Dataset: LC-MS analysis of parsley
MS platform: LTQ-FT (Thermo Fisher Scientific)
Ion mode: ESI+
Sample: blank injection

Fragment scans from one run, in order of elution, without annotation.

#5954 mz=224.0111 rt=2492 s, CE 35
#	mass	Abund
1	182.9577	100
2	207.0202	20
3	200.8837	13
4	206.1452	13
5	153.1161	13
6	152.0963	11
7	208.1765	9
8	205.0801	9
9	195.1149	6
10	209.0966	4
11	178.0542	4
12	167.1134	4
13	196.1357	3
14	147.1743	2
15	138.0928	2

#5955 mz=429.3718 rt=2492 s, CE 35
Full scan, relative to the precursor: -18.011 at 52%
#	mass	Abund
1	411.5034	100
2	393.4181	32
3	341.0251	26
4	275.2806	24
5	387.8874	23
6	253.0900	9
7	289.2046	9
8	271.2915	8
9	315.3282	8
10	401.3073	7
11	317.3700	7
12	159.1605	7
13	211.1770	6
14	217.1799	6
15	229.2397	6
16	135.1204	6
17	254.1125	5
18	147.1635	5
19	175.1688	5
20	179.0882	5
21	149.0646	5
22	193.1585	4
23	221.1896	4
24	177.1639	4
25	370.8110	4
26	249.1580	4
27	313.2120	4
28	294.2962	4
29	240.0554	4
30	301.1201	4
31	383.4330	3
32	367.1841	3
33	128.1641	3
34	299.3541	3
35	219.1643	3
36	251.2323	3

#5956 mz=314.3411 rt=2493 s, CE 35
#	mass	Abund
1	296.3438	100
2	272.7275	5
3	254.2339	2

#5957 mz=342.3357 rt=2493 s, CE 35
#	mass	Abund
1	324.3842	100
2	296.2846	5
3	300.8426	4
4	315.1175	2

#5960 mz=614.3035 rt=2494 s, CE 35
#	mass	Abund
1	595.7641	100
2	596.7339	84
3	578.7594	75
4	508.5692	66
5	568.3654	57
6	570.1417	35
7	509.2812	33
8	510.6179	32
9	584.0317	30
10	538.0084	29
11	459.2933	28
12	597.9055	23
13	578.0892	23
14	599.8951	22
15	469.6949	17
16	575.9455	16
17	582.7876	15
18	587.3625	15
19	353.3834	13
20	177.2116	13
21	443.1837	13
22	569.1302	12
23	455.4293	12
24	316.9847	12
25	487.7410	12
26	417.2596	11
27	560.1384	11
28	205.0329	10
29	586.7312	8
30	521.4764	7
31	594.1413	6
32	313.7841	6

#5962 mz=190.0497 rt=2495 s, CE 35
#	mass	Abund
1	148.9385	100
2	171.9825	24
3	175.0134	4
4	162.1592	4
5	160.9415	2
6	168.9297	2

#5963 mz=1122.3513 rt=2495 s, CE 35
#	mass	Abund
1	990.2441	100
2	890.0731	45
3	991.2030	23
4	878.0173	21
5	778.1866	21
6	1098.5336	11
7	646.1909	9
8	970.3198	7
9	766.3007	6
10	891.1438	6
11	879.1816	6
12	858.1912	5
13	587.3667	5
14	566.1409	5
15	736.0047	5
16	658.1182	5
17	666.1003	4
18	653.9818	3
19	1078.6040	3
20	686.0321	3
21	505.0447	3
22	779.1183	3
23	567.2972	2
24	994.4037	2
25	634.1798	2

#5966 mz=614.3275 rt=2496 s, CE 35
#	mass	Abund
1	596.7819	100
2	596.0709	74
3	567.7254	68
4	521.3467	34
5	597.4754	31
6	501.8115	30
7	539.4395	21
8	568.8203	20
9	301.8556	19
10	579.0734	18
11	350.9938	18
12	570.9787	17
13	475.3122	16
14	375.1331	15
15	235.2983	12
16	612.2131	12
17	513.4014	11
18	487.9411	10
19	509.4857	10
20	371.3019	9
21	573.0825	9
22	388.9527	9
23	553.0504	9
24	590.1992	8
25	463.9432	8
26	480.4604	8
27	439.1764	7
28	478.5403	6
29	584.2348	5
30	585.6289	5
31	288.1866	5
32	211.2594	5
33	512.5644	5
34	287.0107	5
35	270.9601	4
36	526.1276	4

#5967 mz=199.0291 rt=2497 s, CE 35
#	mass	Abund
1	157.9188	100
2	97.0790	20
3	83.0699	19
4	121.0427	14
5	107.0721	13
6	95.0329	13
7	80.9587	13
8	69.0335	12
9	110.9966	12
10	93.0276	9
11	181.1262	9
12	86.0647	9
13	100.0089	7
14	114.1181	6
15	66.9551	6
16	125.0368	6
17	128.0045	6
18	78.9976	5
19	156.1040	5
20	163.0833	5
21	109.0585	4
22	72.0393	4
23	171.0534	4
24	142.1537	3
25	135.0928	3
26	84.0344	2
27	180.1896	2
28	98.0370	2
29	105.0076	2
30	139.0801	2

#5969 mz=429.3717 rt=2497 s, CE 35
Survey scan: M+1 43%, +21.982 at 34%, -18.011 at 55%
#	mass	Abund
1	411.3550	100
2	207.1472	24
3	393.2403	23
4	235.2403	18
5	271.2655	16
6	382.9473	15
7	289.2535	13
8	275.3429	12
9	261.3228	12
10	383.8791	11
11	247.2337	10
12	229.2693	10
13	405.8810	8
14	340.9030	8
15	317.2837	7
16	315.1234	7
17	133.0902	7
18	408.4781	7
19	253.2065	7
20	215.2129	6
21	299.0428	6
22	386.9934	6
23	221.0524	5
24	197.1786	5
25	283.3307	5
26	367.1177	5
27	203.1596	4
28	415.0993	4
29	269.3309	4
30	387.9725	4
31	188.9420	4
32	187.2361	4
33	355.2736	4
34	337.3243	4
35	368.0032	4
36	199.1774	4

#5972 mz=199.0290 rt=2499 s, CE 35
#	mass	Abund
1	157.9149	100
2	83.0591	24
3	97.0473	23
4	68.9093	15
5	81.0387	15
6	107.0651	14
7	121.1162	13
8	111.1017	13
9	95.0692	13
10	93.0137	12
11	100.0846	11
12	114.1030	9
13	181.0307	7
14	85.9450	7
15	128.0255	6
16	78.9845	6
17	135.1004	5
18	72.0596	5
19	171.0557	5
20	180.1901	5
21	139.0651	4
22	67.0640	4
23	163.1378	4
24	95.9286	4
25	125.0384	4
26	85.0244	4
27	156.1469	4
28	123.1216	3
29	82.0852	3
30	109.0959	3
31	71.0293	3
32	84.0954	2
33	98.0093	2

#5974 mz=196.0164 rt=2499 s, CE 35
#	mass	Abund
1	138.0079	100
2	154.8880	95
3	139.1066	13
4	151.9045	11
5	178.0509	8
6	173.0174	5
7	153.1128	4
8	151.0158	4
9	184.1734	3
10	165.0033	3
11	88.9727	3
12	113.0289	3
13	168.2144	3
14	136.0437	2
15	162.9536	2

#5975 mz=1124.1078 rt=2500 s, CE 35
#	mass	Abund
1	1107.0586	100
2	1078.8169	95
3	1038.1632	89
4	1114.8955	89
5	1039.5563	46
6	1105.4653	35
7	997.6063	31
8	769.0101	24
9	1010.3053	22
10	991.4065	11

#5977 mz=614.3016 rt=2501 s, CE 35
#	mass	Abund
1	596.1975	100
2	402.9518	29
3	309.1741	19
4	592.2936	16
5	597.0919	14
6	369.1592	11
7	560.6520	11
8	427.0267	10
9	327.9448	10
10	445.5417	9
11	392.1735	9
12	321.3831	9
13	414.5009	8
14	243.2265	8
15	575.9819	8
16	520.9602	7
17	570.0941	7
18	605.9673	7
19	536.9201	6
20	331.8497	6
21	409.3303	6
22	553.3849	6
23	288.0533	5
24	586.9408	5
25	570.8339	5
26	599.8201	5
27	555.6136	4
28	545.1812	4
29	357.3929	4
30	489.4792	4
31	527.7277	4
32	552.2742	3
33	287.1872	3
34	286.1004	2
35	562.9427	2
36	610.7869	2

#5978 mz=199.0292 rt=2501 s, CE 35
#	mass	Abund
1	157.9852	100
2	97.0195	21
3	83.0429	20
4	121.0607	12
5	111.1187	11
6	81.0128	11
7	107.0048	11
8	69.0084	10
9	95.0753	10
10	93.0664	9
11	114.0683	8
12	181.1669	8
13	100.0839	6
14	72.0154	6
15	125.0769	4
16	67.0093	4
17	86.0257	4
18	79.0620	4
19	171.1818	4
20	108.9518	4
21	163.1187	4
22	128.0960	3
23	180.1947	3
24	156.1236	3
25	96.0421	3
26	84.9910	3
27	71.0938	3
28	110.0063	3
29	123.1059	3
30	142.1669	2
31	135.0872	2

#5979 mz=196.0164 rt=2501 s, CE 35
#	mass	Abund
1	154.9402	100
2	137.9901	96
3	177.1894	13
4	139.0495	12
5	178.0211	12
6	152.0167	8
7	110.1107	6
8	179.0323	4
9	112.9951	3
10	173.0673	3
11	124.0845	3
12	149.1674	2
13	150.1525	2
14	165.0977	2
15	133.0140	2

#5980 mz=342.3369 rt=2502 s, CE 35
#	mass	Abund
1	324.3466	100
2	296.3664	5
3	301.0181	4
4	306.2712	2
5	325.1642	2

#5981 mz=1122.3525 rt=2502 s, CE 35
#	mass	Abund
1	990.1233	100
2	890.1742	37
3	991.1417	28
4	878.2139	26
5	879.0719	7
6	869.9309	7
7	778.1999	6
8	899.1790	6
9	766.9785	6
10	758.2791	5
11	768.2370	4
12	1064.9265	4
13	678.1141	4
14	666.3072	4
15	858.2372	4
16	624.0377	4
17	667.2700	3
18	1094.9614	3
19	1052.3188	3
20	555.0769	3
21	746.3036	2
22	766.1415	2
23	790.1436	2
24	745.5656	2

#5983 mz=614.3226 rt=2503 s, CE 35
#	mass	Abund
1	596.6526	100
2	595.7258	73
3	568.1464	60
4	597.4611	53
5	516.0651	41
6	356.2443	38
7	587.9453	34
8	384.0847	33
9	590.8885	33
10	221.2606	30
11	520.9930	26
12	509.4243	25
13	569.9521	25
14	463.1629	20
15	374.3829	19
16	404.2158	19
17	572.9011	19
18	548.1262	17
19	462.3506	16
20	567.2802	15
21	587.2388	14
22	358.0845	13
23	603.9700	12
24	199.0072	11
25	579.3357	11
26	479.0900	10
27	573.9135	10
28	598.7509	10
29	245.2289	10
30	327.1912	9
31	474.9872	9
32	535.2757	8
33	598.1100	8
34	491.2277	7
35	606.2026	7
36	345.2949	6

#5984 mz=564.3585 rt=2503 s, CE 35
#	mass	Abund
1	547.2988	100
2	545.5862	5
3	459.3909	3
4	309.0408	3
5	313.8404	2
6	529.0981	2

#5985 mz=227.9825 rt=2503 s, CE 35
#	mass	Abund
1	186.8856	100
2	210.1252	8
3	182.1015	2
4	192.1948	2
5	185.2360	2
6	171.1806	2

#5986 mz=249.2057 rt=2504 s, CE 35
#	mass	Abund
1	172.9890	100
2	114.9437	33
3	231.0630	30
4	117.0083	12
5	175.0035	10
6	221.1070	8
7	207.9745	5
8	101.0141	5
9	132.9506	2
10	189.2034	2

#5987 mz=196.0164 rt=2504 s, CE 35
#	mass	Abund
1	138.0394	100
2	154.9543	99
3	152.1117	10
4	139.0754	10
5	176.9945	8
6	168.0356	6
7	178.0059	5
8	124.1353	5
9	132.8988	4
10	178.9857	4
11	151.1958	3
12	133.9340	3
13	152.9773	3
14	135.0847	3
15	167.0062	2
16	160.8858	2

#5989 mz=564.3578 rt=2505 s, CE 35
#	mass	Abund
1	547.3036	100
2	353.0577	3
3	545.8116	3
4	309.2773	3
5	555.8054	3
6	459.3397	2

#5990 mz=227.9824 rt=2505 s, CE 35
#	mass	Abund
1	186.9052	100
2	210.1409	8

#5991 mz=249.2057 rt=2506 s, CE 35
#	mass	Abund
1	172.9729	100
2	114.9653	36
3	231.1670	20
4	117.0173	12
5	175.0174	9
6	208.0261	6
7	203.1628	5
8	101.0132	5
9	193.1391	4
10	221.1915	3
11	207.1745	3
12	191.1382	3
13	144.1516	3

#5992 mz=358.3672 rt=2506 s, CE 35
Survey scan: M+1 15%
#	mass	Abund
1	340.4118	100
2	105.9862	5

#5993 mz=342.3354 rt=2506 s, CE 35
#	mass	Abund
1	314.3705	100
2	324.3765	57
3	296.2175	4
4	301.1924	2

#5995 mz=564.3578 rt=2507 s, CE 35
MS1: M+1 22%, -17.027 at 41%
#	mass	Abund
1	547.2943	100
2	353.2228	2
3	254.8916	2

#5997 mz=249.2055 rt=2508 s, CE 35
#	mass	Abund
1	172.9346	100
2	114.8528	28
3	231.0693	22
4	117.0665	11
5	174.9233	8
6	221.0275	8
7	193.0799	6
8	100.8989	3
9	208.0523	3
10	204.8002	3
11	191.1089	2
12	209.0513	2
13	202.8826	2
14	133.0145	2

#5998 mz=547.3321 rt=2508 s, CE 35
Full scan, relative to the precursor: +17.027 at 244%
#	mass	Abund
1	529.1252	100
2	309.2509	69
3	177.0987	51
4	221.1303	36
5	503.1349	32
6	265.1068	26
7	505.5473	23
8	473.2648	23
9	530.2751	21
10	459.3845	17
11	523.8304	14
12	339.0091	11
13	415.3215	10
14	175.0881	10
15	482.7997	9
16	426.9792	8
17	397.6693	7
18	227.2347	7
19	327.0842	7
20	435.0200	6
21	485.8840	6
22	518.8738	6
23	335.2553	6
24	495.8574	6
25	323.9889	6
26	404.8939	6
27	504.5403	5
28	355.3810	4
29	501.3443	4
30	386.4614	4
31	423.8898	4
32	487.7684	4
33	337.1993	3
34	509.3474	3
35	532.9245	3
36	512.3924	3

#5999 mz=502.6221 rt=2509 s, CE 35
#	mass	Abund
1	485.2639	100
2	484.3535	34
3	457.2741	24
4	472.1959	18
5	463.3674	15
6	442.0685	11
7	439.3824	10
8	460.2943	9
9	493.4400	9
10	177.0776	8
11	461.0067	7
12	386.2951	6
13	158.9198	5
14	466.9818	5
15	475.0200	5
16	304.3116	5
17	465.9348	4
18	299.1585	4
19	414.6829	4
20	280.7484	4
21	428.2967	4
22	364.2204	3
23	313.3364	3
24	234.2470	3
25	371.1650	3
26	341.3387	2
27	458.1056	2
28	407.2682	2
29	384.0112	2
30	389.4350	2
31	448.3398	2

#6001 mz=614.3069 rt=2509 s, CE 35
#	mass	Abund
1	596.1557	100
2	597.5213	73
3	555.3049	59
4	596.8793	41
5	598.5132	38
6	570.3235	38
7	555.9401	23
8	401.2878	22
9	299.1826	20
10	509.6164	18
11	518.0032	17
12	265.1515	15
13	568.3474	13
14	366.6945	13
15	523.1495	13
16	321.7515	12
17	573.1591	11
18	233.0163	10
19	590.3497	9
20	268.1584	8
21	469.3002	8
22	514.4355	8
23	587.3849	8
24	445.2692	7
25	176.9896	7
26	325.2444	6
27	355.1047	6
28	478.9991	6
29	275.0262	6
30	600.0156	6
31	578.4302	6
32	485.4979	6
33	541.5403	5
34	496.3566	5
35	569.4117	4
36	390.4712	4

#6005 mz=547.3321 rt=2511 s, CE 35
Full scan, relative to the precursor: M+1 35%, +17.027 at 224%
#	mass	Abund
1	296.3450	100
2	528.8649	59
3	530.0047	56
4	177.0135	43
5	265.1766	27
6	308.7831	21
7	221.1493	16
8	500.8474	15
9	537.8339	15
10	489.1118	13
11	389.2034	13
12	542.5377	13
13	415.1505	12
14	527.8325	11
15	536.5886	11
16	505.7813	11
17	353.2899	10
18	219.2054	10
19	511.0568	9
20	441.3232	9
21	459.3654	9
22	239.0526	8
23	367.7681	7
24	311.3665	7
25	458.7077	7
26	425.1744	6
27	531.2853	6
28	283.2856	6
29	223.0699	6
30	412.4363	6
31	397.2946	6
32	440.1337	6
33	502.7573	5
34	469.1545	5
35	416.8960	5
36	374.9412	4

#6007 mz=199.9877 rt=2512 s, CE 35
#	mass	Abund
1	158.8759	100

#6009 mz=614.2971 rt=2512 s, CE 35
#	mass	Abund
1	595.5178	100
2	596.2769	97
3	571.0009	76
4	597.4013	57
5	577.4948	50
6	349.1022	40
7	568.7236	37
8	334.9893	36
9	576.6981	35
10	578.9387	33
11	567.8759	27
12	294.3270	24
13	536.2017	22
14	553.2319	22
15	578.2168	20
16	550.7034	19
17	583.1147	18
18	296.8188	18
19	314.0971	17
20	363.1921	16
21	463.4537	16
22	328.0078	16
23	411.0231	14
24	599.8325	14
25	598.7267	13
26	419.8866	13
27	345.0744	13
28	190.9586	13
29	324.1438	10
30	355.0596	10
31	187.1467	9
32	515.0486	9
33	523.1271	8
34	185.0177	7

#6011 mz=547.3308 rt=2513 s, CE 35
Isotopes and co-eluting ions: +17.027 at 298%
#	mass	Abund
1	529.2371	100
2	459.3008	35
3	309.2724	31
4	353.2943	23
5	177.1162	22
6	503.3782	21
7	221.1645	19
8	535.5876	18
9	481.7448	17
10	440.9562	17
11	175.0308	16
12	531.9228	15
13	329.8149	14
14	467.4473	12
15	415.2038	11
16	327.2979	10
17	265.1223	10
18	530.4103	8
19	412.4686	7
20	433.5074	6
21	500.9116	6
22	239.2862	6
23	485.2641	6
24	511.0811	4
25	517.9229	4
26	538.5125	4
27	407.7272	4
28	229.8203	3
29	295.8958	3
30	311.1350	3
31	319.3566	2

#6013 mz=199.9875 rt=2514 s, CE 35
#	mass	Abund
1	158.9157	100

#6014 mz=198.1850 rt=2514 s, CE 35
#	mass	Abund
1	97.0569	100
2	83.0308	93
3	157.0045	72
4	110.9879	64
5	94.9997	63
6	107.0518	55
7	121.1246	54
8	180.1396	51
9	69.0549	49
10	81.0311	48
11	93.0919	44
12	114.0752	40
13	100.0409	26
14	105.0022	26
15	78.9775	25
16	72.1015	24
17	67.0571	24
18	86.0446	23
19	106.0482	23
20	163.1560	20
21	125.0659	17
22	135.0415	13
23	71.0903	12
24	124.1258	12
25	123.1649	9
26	109.0611	9
27	181.1127	8
28	170.0743	7
29	120.0291	7
30	110.0246	6
31	84.9668	6
32	87.9451	6
33	142.1513	6
34	154.1512	5
35	137.0719	5
36	119.0453	4

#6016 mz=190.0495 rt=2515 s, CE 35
#	mass	Abund
1	148.9300	100
2	172.0199	38
3	145.1324	4
4	161.9822	3
5	173.0277	3
6	174.8364	2
7	143.9771	2
8	129.9145	2
